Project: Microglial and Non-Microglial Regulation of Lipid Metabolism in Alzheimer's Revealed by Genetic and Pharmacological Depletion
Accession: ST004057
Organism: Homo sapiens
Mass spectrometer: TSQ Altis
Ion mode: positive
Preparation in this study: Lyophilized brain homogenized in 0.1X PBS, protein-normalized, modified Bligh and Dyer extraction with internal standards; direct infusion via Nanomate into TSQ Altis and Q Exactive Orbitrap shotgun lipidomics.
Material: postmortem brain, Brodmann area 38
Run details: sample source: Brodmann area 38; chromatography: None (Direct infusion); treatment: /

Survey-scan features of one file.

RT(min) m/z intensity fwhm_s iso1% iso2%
0.07 750.6 2.2e5 7 - -
0.07 735.0 2.2e5 6 - -
0.07 745.8 1.9e5 6 - -
0.07 502.9 1.8e5 4 - -
0.10 559.0 1.9e5 7 - -
0.11 656.6 2.7e5 3 - -
0.11 773.9 2.6e5 4 - -
0.11 687.2 2.4e5 5 - -
0.11 534.0 1.3e5 4 - -
0.11 527.9 1.2e5 7 - -
0.14 801.0 2.3e5 7 - -
